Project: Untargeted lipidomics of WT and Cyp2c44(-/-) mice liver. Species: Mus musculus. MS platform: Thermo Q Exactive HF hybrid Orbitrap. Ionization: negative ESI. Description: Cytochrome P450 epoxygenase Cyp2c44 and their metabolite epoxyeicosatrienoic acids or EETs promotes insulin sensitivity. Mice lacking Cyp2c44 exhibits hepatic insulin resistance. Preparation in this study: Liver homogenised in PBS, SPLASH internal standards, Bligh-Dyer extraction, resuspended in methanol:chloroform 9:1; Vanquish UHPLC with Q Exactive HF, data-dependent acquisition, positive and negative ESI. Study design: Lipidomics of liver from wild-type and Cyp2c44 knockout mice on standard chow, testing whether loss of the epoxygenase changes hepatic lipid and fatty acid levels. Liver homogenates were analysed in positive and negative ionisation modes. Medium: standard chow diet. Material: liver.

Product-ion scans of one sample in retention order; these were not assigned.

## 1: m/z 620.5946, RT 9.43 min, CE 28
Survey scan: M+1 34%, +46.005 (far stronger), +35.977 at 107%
WEAK (0-10%) at m/z 339.3267 / 380.3543 / 590.5886 / 572.5782 / 365.3622 / 588.5732 / 266.2492.
STRONG (10-100%) at m/z 620.5994 / 364.3596 / 321.3172 / 237.2227 / 338.3440 / 263.2383.

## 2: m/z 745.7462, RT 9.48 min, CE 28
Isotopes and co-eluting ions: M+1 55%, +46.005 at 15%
WEAK (0-10%) at m/z 300.9809 / 82.8659 / 281.2498 / 255.2328 / 120.9121 / 78.9587 / 62.9647.
STRONG (10-100%) at m/z 745.7460.

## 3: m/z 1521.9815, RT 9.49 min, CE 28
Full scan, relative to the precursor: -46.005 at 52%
WEAK (0-10%) at m/z 415.2254 / 327.2329 / 433.2355 / 280.2368.
STRONG (10-100%) at m/z 279.2334 / 1521.9821 / 152.9961 / 305.2495.

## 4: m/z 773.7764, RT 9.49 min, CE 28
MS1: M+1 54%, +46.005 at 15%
WEAK (0-10%) at m/z 300.9687 / 139.0074 / 85.9752 / 140.0124 / 112.9858 / 78.9588 / 731.7336 / 85.9817 / 729.7808 / 86.0872 / 371.7886 / 136.9445 / 57.0347 / 58.0180.
STRONG (10-100%) at m/z 773.7766.

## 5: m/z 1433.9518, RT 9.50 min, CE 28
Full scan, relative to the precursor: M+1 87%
WEAK (0-10%) at m/z 415.2259 / 280.2364.
STRONG (10-100%) at m/z 279.2333 / 1433.9510 / 152.9961 / 265.2175.

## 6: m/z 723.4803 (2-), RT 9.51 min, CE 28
WEAK (0-10%) at m/z 152.9961 / 415.2260.
STRONG (10-100%) at m/z 279.2333 / 280.2366 / 723.4797.

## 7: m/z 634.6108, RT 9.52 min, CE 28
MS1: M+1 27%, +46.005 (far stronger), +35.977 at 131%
WEAK (0-10%) at m/z 263.2382 / 353.3428 / 394.3698 / 604.6049 / 586.5942 / 379.3779 / 602.5894 / 349.3486 / 223.2071 / 366.3744 / 266.2499.
STRONG (10-100%) at m/z 634.6152 / 378.3750 / 335.3329 / 237.2227 / 392.3912 / 352.3596.

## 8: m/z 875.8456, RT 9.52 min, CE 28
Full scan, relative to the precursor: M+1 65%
STRONG (10-100%) at m/z 857.8370 / 815.6946 / 168.0437 / 78.9587 / 816.7059 / 841.8392 / 217.2312 / 300.9659 / 212.8473 / 304.1559 / 184.9343.

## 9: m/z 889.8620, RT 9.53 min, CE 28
STRONG (10-100%) at m/z 829.7113 / 78.9586 / 300.9714 / 889.8699 / 168.0430 / 255.2314 / 830.6631 / 169.0477 / 196.0221.

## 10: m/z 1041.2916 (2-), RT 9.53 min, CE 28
WEAK (0-10%) at m/z 152.9961 / 415.2261.
STRONG (10-100%) at m/z 279.2333 / 723.4801 / 723.9808 / 280.2367 / 724.4822.

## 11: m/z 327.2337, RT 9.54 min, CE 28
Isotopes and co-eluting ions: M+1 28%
WEAK (0-10%) at m/z 309.2488.
STRONG (10-100%) at m/z 327.2305 / 281.2483 / 283.2426 / 59.0141 / 243.1394.

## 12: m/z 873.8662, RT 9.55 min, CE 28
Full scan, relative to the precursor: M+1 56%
WEAK (0-10%) at m/z 151.9593 / 205.1086.
STRONG (10-100%) at m/z 873.8638 / 300.9783 / 813.6905 / 300.9367 / 78.9585 / 168.0434.

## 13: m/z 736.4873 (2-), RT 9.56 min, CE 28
WEAK (0-10%) at m/z 415.2261 / 306.2527.
STRONG (10-100%) at m/z 279.2333 / 305.2492 / 736.4880 / 280.2368 / 152.9959.

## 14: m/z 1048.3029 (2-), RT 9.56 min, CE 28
WEAK (0-10%) at m/z 152.9960 / 415.2261.
STRONG (10-100%) at m/z 279.2332 / 723.4797 / 723.9808 / 280.2365 / 724.4820.

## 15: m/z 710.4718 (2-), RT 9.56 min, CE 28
WEAK (0-10%) at m/z 415.2257 / 664.6274 / 217.2103 / 1141.6976 / 254.2202 / 267.2318.
STRONG (10-100%) at m/z 279.2333 / 253.2174 / 710.4695 / 280.2384 / 152.9956.

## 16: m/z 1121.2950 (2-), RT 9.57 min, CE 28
WEAK (0-10%) at m/z 415.2259 / 724.4823 / 300.9466.
STRONG (10-100%) at m/z 279.2333 / 723.4823 / 723.9791 / 280.2359.

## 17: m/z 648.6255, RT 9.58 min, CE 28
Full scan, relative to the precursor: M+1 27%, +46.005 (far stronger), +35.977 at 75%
WEAK (0-10%) at m/z 408.3860 / 367.3584 / 618.6209 / 393.3940 / 600.6099 / 616.6052 / 266.2495.
STRONG (10-100%) at m/z 648.6309 / 392.3910 / 349.3484 / 237.2228 / 366.3750 / 263.2383.

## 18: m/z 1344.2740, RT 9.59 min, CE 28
WEAK (0-10%) at m/z 695.6392 / 300.9522 / 366.3752 / 263.2380 / 618.6190 / 349.3482 / 237.2229 / 408.3851.
STRONG (10-100%) at m/z 648.6306 / 694.6361 / 392.3911 / 649.6290.

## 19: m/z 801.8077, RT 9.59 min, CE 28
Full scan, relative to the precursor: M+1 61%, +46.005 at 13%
WEAK (0-10%) at m/z 279.2330 / 89.0898 / 300.9753 / 742.5425 / 255.2343 / 89.0968.
STRONG (10-100%) at m/z 801.8087.

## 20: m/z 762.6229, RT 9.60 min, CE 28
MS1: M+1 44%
WEAK (0-10%) at m/z 255.2335.
STRONG (10-100%) at m/z 112.9860 / 68.9949.

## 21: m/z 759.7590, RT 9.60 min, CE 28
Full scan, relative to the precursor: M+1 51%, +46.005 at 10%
WEAK (0-10%) at m/z 83.9715 / 217.2320 / 217.2122 / 300.9637.
STRONG (10-100%) at m/z 759.7610.

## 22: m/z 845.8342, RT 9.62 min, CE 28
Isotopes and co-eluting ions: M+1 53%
WEAK (0-10%) at m/z 785.6564 / 827.8306 / 78.9587 / 168.0432 / 783.8365 / 300.9825 / 300.9425 / 759.7561 / 786.6558 / 93.9824 / 83.9646 / 747.7454 / 799.8025 / 280.2370 / 349.7345 / 217.1726.
STRONG (10-100%) at m/z 845.8343.

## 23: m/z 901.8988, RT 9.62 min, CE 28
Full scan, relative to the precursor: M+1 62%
WEAK (0-10%) at m/z 73.0290 / 884.8850 / 841.8473 / 841.7141 / 300.9819 / 78.9587 / 300.9435.
STRONG (10-100%) at m/z 901.8924 / 843.8548 / 883.8848 / 844.8634.

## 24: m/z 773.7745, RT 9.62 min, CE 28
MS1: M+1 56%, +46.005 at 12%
WEAK (0-10%) at m/z 300.9445 / 300.9876 / 85.9759 / 345.3116 / 160.8887 / 85.9809 / 616.1161 / 300.2011 / 72.0854 / 107.9151 / 87.9959.
STRONG (10-100%) at m/z 773.7769.

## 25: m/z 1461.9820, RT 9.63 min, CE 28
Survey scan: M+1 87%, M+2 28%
WEAK (0-10%) at m/z 267.2329 / 415.2259 / 305.2513 / 1461.9670.
STRONG (10-100%) at m/z 279.2332 / 152.9961 / 280.2367 / 293.2497 / 300.9710.

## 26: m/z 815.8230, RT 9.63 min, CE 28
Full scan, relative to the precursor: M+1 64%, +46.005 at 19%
WEAK (0-10%) at m/z 300.9837 / 773.7794 / 300.9422 / 203.9501 / 713.7404.
STRONG (10-100%) at m/z 815.8231.

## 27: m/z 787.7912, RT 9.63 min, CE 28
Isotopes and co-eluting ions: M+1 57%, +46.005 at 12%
WEAK (0-10%) at m/z 281.2489 / 139.0075 / 327.2360 / 170.2202 / 502.5516 / 723.0029 / 99.9503 / 135.1003 / 532.4077.
STRONG (10-100%) at m/z 787.7917 / 300.9753.

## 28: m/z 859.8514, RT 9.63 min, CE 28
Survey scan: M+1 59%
WEAK (0-10%) at m/z 813.8463 / 841.8313 / 541.6127 / 73.0288 / 169.0884 / 343.7638.
STRONG (10-100%) at m/z 859.8499 / 799.6706 / 168.0435 / 78.9587 / 800.6721 / 300.9782.

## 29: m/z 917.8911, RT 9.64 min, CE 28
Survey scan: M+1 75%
WEAK (0-10%) at m/z 857.8607 / 367.3580 / 884.8914 / 283.2662 / 859.8659 / 217.2192 / 843.8533 / 871.8669 / 881.8566 / 827.8575 / 801.8120.
STRONG (10-100%) at m/z 917.9039 / 899.8822 / 883.8839 / 255.2335 / 858.6934 / 395.3895 / 900.8820.

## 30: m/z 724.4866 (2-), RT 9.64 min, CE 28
WEAK (0-10%) at m/z 415.2260 / 282.2521.
STRONG (10-100%) at m/z 279.2333 / 281.2489 / 724.4882 / 280.2366 / 152.9961.

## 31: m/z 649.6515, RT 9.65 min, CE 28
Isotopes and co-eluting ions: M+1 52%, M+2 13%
WEAK (0-10%) at m/z 349.3494 / 603.6420 / 300.9680 / 350.3530 / 237.2226 / 366.3760 / 367.3727 / 263.2382 / 239.2385 / 618.6178 / 619.6292 / 602.6241 / 601.6104 / 409.3863.
STRONG (10-100%) at m/z 649.6448 / 392.3903 / 393.3940 / 59.0141.

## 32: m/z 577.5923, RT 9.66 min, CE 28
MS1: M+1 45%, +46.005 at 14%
WEAK (0-10%) at m/z 217.2240 / 300.9502 / 166.9714.
STRONG (10-100%) at m/z 577.5935.

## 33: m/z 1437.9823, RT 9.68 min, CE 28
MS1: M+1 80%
WEAK (0-10%) at m/z 415.2261 / 269.2493 / 280.2379 / 433.2383 / 253.2172.
STRONG (10-100%) at m/z 279.2334 / 1437.9832 / 152.9962 / 267.2331 / 281.2491.

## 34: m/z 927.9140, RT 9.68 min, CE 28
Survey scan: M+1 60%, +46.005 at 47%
WEAK (0-10%) at m/z 883.9152 / 217.2284 / 909.9028 / 885.8987 / 120.9083 / 83.9671 / 429.7598 / 279.1971 / 314.9562 / 95.0530.
STRONG (10-100%) at m/z 927.9119.

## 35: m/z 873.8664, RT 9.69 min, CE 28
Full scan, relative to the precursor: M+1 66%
WEAK (0-10%) at m/z 855.8516 / 300.9825 / 97.0962 / 813.8144 / 856.8586 / 300.9405 / 811.8749 / 97.1039 / 206.0839 / 445.1458 / 442.2311 / 353.6600 / 303.0710 / 97.9789.
STRONG (10-100%) at m/z 873.8652.

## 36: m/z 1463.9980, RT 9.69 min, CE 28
WEAK (0-10%) at m/z 415.2262 / 433.2368 / 296.2688 / 267.2328.
STRONG (10-100%) at m/z 279.2333 / 152.9961 / 280.2367 / 295.2650.

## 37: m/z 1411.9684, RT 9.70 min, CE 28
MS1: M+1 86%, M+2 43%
WEAK (0-10%) at m/z 377.2112 / 415.2254 / 267.2340 / 253.2165 / 433.2350 / 255.2323 / 280.2367.
STRONG (10-100%) at m/z 279.2334 / 1411.9663 / 241.2176 / 152.9962 / 281.2492.

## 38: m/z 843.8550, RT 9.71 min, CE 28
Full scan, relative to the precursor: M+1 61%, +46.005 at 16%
WEAK (0-10%) at m/z 300.9673 / 93.8738 / 210.9765 / 210.9564 / 94.1299 / 122.9131 / 356.8290 / 100.1204 / 395.7302.
STRONG (10-100%) at m/z 843.8550.

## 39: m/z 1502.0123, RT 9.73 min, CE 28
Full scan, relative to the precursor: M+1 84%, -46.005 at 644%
WEAK (0-10%) at m/z 309.2810 / 280.2362 / 283.2646 / 303.2323 / 415.2282 / 166.8900 / 282.2512 / 255.2326.
STRONG (10-100%) at m/z 279.2336 / 1502.0129 / 152.9961 / 281.2486 / 305.2503 / 307.2656 / 300.9638.

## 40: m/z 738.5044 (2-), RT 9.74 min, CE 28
WEAK (0-10%) at m/z 415.2273 / 300.9604 / 282.2518 / 308.2674.
STRONG (10-100%) at m/z 279.2333 / 738.5056 / 307.2654 / 281.2488 / 303.2333 / 152.9962 / 309.2799 / 255.2336 / 280.2371.

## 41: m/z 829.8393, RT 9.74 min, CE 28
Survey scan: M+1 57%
WEAK (0-10%) at m/z 283.2635 / 300.9671 / 217.2281 / 779.1609 / 246.0523 / 120.9129 / 81.9118 / 200.0892 / 162.9120 / 59.0444.
STRONG (10-100%) at m/z 829.8395 / 279.2338 / 770.5656.

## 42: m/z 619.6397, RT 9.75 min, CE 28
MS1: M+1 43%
WEAK (0-10%) at m/z 214.9640 / 73.9913 / 300.9580 / 273.1621 / 198.8305 / 95.0880.
STRONG (10-100%) at m/z 619.6402.

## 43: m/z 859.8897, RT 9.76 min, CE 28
WEAK (0-10%) at m/z 362.7248 / 100.0473 / 83.0473 / 93.9856 / 217.2378.
STRONG (10-100%) at m/z 799.6696 / 168.0435 / 78.9587 / 800.6730 / 217.2150.

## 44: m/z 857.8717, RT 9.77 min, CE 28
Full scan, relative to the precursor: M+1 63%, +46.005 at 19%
WEAK (0-10%) at m/z 300.9782 / 798.6549 / 255.2330 / 279.2336 / 297.7877 / 229.1328.
STRONG (10-100%) at m/z 857.8682 / 797.6539 / 78.9587 / 168.0438.

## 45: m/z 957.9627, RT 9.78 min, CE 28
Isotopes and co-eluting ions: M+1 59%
WEAK (0-10%) at m/z 300.9546 / 899.9047 / 300.9929 / 913.9449 / 939.9309 / 652.5064 / 69.0554.
STRONG (10-100%) at m/z 957.9527.

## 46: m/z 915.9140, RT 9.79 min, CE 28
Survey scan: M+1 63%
WEAK (0-10%) at m/z 897.9010 / 853.9134 / 855.8486 / 898.9067 / 216.8618 / 516.1195 / 582.6466 / 597.7400 / 275.2983 / 121.8403.
STRONG (10-100%) at m/z 915.9115.

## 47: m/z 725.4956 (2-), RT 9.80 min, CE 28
WEAK (0-10%) at m/z 283.2661 / 679.6803 / 415.2259 / 678.6764 / 300.9533 / 255.2335.
STRONG (10-100%) at m/z 279.2333 / 281.2491 / 725.4971 / 152.9961 / 280.2365 / 282.2516.

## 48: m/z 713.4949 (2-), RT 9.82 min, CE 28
WEAK (0-10%) at m/z 280.2370 / 256.2369 / 391.2256 / 417.2439 / 415.2245 / 1145.7399.
STRONG (10-100%) at m/z 281.2490 / 255.2332 / 279.2332 / 713.4943 / 152.9962 / 282.2525.

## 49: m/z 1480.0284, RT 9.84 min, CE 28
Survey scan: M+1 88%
WEAK (0-10%) at m/z 307.2653 / 283.2639 / 433.2372 / 255.2337 / 280.2365.
STRONG (10-100%) at m/z 279.2332 / 1480.0292 / 152.9961 / 281.2489 / 309.2806 / 415.2268.

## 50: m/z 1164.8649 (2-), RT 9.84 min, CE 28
WEAK (0-10%) at m/z 256.2365 / 280.2369 / 391.2259 / 701.4913 / 726.5001 / 415.2249.
STRONG (10-100%) at m/z 281.2488 / 255.2330 / 279.2332 / 713.4950 / 713.9958 / 282.2525 / 700.4871 / 714.4982 / 700.9888.

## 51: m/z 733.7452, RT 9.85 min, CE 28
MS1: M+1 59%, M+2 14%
WEAK (0-10%) at m/z 687.7297 / 218.0826 / 153.9555.
STRONG (10-100%) at m/z 733.7436 / 59.0139 / 73.0288.

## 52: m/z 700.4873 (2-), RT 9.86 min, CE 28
WEAK (0-10%) at m/z 282.2527 / 280.2365.
STRONG (10-100%) at m/z 255.2332 / 281.2493 / 279.2335 / 700.4894 / 152.9959 / 300.9729 / 256.2376 / 391.2251.

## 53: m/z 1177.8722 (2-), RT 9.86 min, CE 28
WEAK (0-10%) at m/z 714.4945 / 391.2244 / 256.2357 / 415.2257 / 300.9464 / 300.9859.
STRONG (10-100%) at m/z 281.2490 / 279.2333 / 255.2332 / 726.5037 / 727.0027 / 713.4946 / 713.9951 / 727.5051 / 280.2368 / 282.2516 / 307.2646 / 283.2645.

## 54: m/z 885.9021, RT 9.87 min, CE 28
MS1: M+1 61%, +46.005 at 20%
WEAK (0-10%) at m/z 283.2645 / 241.0118 / 303.2357 / 300.9590 / 78.9586 / 152.9966 / 351.0753 / 701.8531 / 419.2565 / 112.1375 / 109.9736.
STRONG (10-100%) at m/z 885.9022.

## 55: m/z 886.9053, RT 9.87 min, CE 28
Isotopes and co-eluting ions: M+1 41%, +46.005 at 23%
WEAK (0-10%) at m/z 283.2649 / 241.0120 / 284.2668 / 303.2338 / 78.9585 / 358.2086 / 217.2279.
STRONG (10-100%) at m/z 886.9056.

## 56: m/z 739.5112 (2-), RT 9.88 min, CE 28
WEAK (0-10%) at m/z 255.2326 / 304.2374 / 300.9460 / 300.9861 / 283.2635 / 279.2000 / 282.2519 / 114.1935 / 106.2674.
STRONG (10-100%) at m/z 279.2334 / 739.5118 / 281.2483 / 309.2811 / 152.9955 / 303.2331 / 280.2356 / 311.2952 / 307.2644.

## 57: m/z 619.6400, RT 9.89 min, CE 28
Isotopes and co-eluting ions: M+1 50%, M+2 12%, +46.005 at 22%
WEAK (0-10%) at m/z 542.8400 / 314.3565 / 52.0610.
STRONG (10-100%) at m/z 619.6412 / 300.9567.

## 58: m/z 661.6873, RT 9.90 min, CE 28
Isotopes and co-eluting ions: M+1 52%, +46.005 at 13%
WEAK (0-10%) at m/z 214.9584 / 73.5209 / 136.4331 / 255.6905 / 113.3771 / 58.2012 / 374.7527 / 53.8341 / 74.2835 / 51.8016 / 51.7047.
STRONG (10-100%) at m/z 661.6879.

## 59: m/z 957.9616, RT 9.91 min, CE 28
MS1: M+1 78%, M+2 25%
WEAK (0-10%) at m/z 939.9514 / 897.9051 / 300.9918 / 401.3585 / 336.9810 / 345.1101 / 102.8509 / 353.8499.
STRONG (10-100%) at m/z 957.9579 / 300.9506.

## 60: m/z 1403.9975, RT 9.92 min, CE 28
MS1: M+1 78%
WEAK (0-10%) at m/z 409.2367 / 673.4841 / 256.2365.
STRONG (10-100%) at m/z 255.2333 / 1403.9977 / 281.2491 / 152.9961 / 391.2260.

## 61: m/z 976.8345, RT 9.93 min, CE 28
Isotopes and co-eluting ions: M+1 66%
WEAK (0-10%) at m/z 327.1919 / 710.2668 / 108.9794 / 137.0225 / 131.0603.
STRONG (10-100%) at m/z 327.2340 / 283.2431 / 300.9618.

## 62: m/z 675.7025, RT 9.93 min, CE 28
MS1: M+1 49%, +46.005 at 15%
WEAK (0-10%) at m/z 300.9702 / 498.2325 / 146.1566 / 283.2101.
STRONG (10-100%) at m/z 675.7041.

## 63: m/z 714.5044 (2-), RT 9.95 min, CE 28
WEAK (0-10%) at m/z 216.1201 / 391.2265 / 106.2688 / 747.2157 / 160.9731 / 373.9405 / 743.9008 / 178.0590 / 346.2420.
STRONG (10-100%) at m/z 255.2333 / 281.2492 / 279.2332 / 714.5028 / 307.2653 / 152.9963 / 283.2643 / 256.2380 / 282.2538.

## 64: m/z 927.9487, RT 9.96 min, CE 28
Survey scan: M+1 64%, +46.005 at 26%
WEAK (0-10%) at m/z 300.9832 / 300.9413 / 103.1056 / 71.0543.
STRONG (10-100%) at m/z 927.9491.

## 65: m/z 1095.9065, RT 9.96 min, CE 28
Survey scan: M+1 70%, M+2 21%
WEAK (0-10%) at m/z 217.2152 / 780.6426.
STRONG (10-100%) at m/z 1035.8859 / 168.0434 / 78.9588 / 255.2334 / 779.6473 / 281.2489 / 1036.8914 / 753.6286 / 283.2638 / 1095.8922 / 751.6106.

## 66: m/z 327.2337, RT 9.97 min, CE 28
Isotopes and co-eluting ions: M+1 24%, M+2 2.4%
STRONG (10-100%) at m/z 283.2442 / 300.9687 / 59.0142 / 281.2496 / 309.2431.

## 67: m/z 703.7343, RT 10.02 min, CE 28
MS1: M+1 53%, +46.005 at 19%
WEAK (0-10%) at m/z 300.9608 / 209.2333 / 125.0698 / 187.8572 / 176.8849.
STRONG (10-100%) at m/z 703.7349.

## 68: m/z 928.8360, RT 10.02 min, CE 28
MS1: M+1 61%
WEAK (0-10%) at m/z 68.0147 / 224.8478 / 451.1353 / 265.7660 / 137.9205 / 69.0005 / 102.9641.
STRONG (10-100%) at m/z 279.2334 / 255.2326 / 281.2485 / 300.9523 / 253.2182.

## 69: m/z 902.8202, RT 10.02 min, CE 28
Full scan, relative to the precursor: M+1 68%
WEAK (0-10%) at m/z 826.7893 / 107.0427 / 246.2901 / 76.0923.
STRONG (10-100%) at m/z 255.2333 / 253.2180 / 281.2473 / 300.9428 / 300.9847.

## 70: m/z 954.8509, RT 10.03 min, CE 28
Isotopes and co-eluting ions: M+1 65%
WEAK (0-10%) at m/z 82.9540.
STRONG (10-100%) at m/z 279.2331 / 281.2474 / 300.9758.

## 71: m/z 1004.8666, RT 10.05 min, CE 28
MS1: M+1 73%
WEAK (0-10%) at m/z 217.2129 / 352.3956 / 98.9950 / 189.0305 / 360.3122 / 69.9816.
STRONG (10-100%) at m/z 327.2336 / 283.2401 / 328.2378.

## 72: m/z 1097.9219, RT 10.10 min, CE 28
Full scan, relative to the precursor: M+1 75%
STRONG (10-100%) at m/z 1037.9015 / 283.2649 / 753.6295 / 78.9587 / 168.0434 / 1038.9016 / 255.2335 / 781.6616 / 754.6311.

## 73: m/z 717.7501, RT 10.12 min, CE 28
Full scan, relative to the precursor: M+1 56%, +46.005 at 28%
WEAK (0-10%) at m/z 300.9824 / 300.9409 / 324.9697 / 54.0119.
STRONG (10-100%) at m/z 717.7508.

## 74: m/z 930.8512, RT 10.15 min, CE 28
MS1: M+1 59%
WEAK (0-10%) at m/z 253.2174 / 282.2520 / 187.0349 / 220.1698 / 139.9588 / 443.3509 / 256.2349.
STRONG (10-100%) at m/z 281.2494 / 255.2332 / 283.2650 / 300.9575.
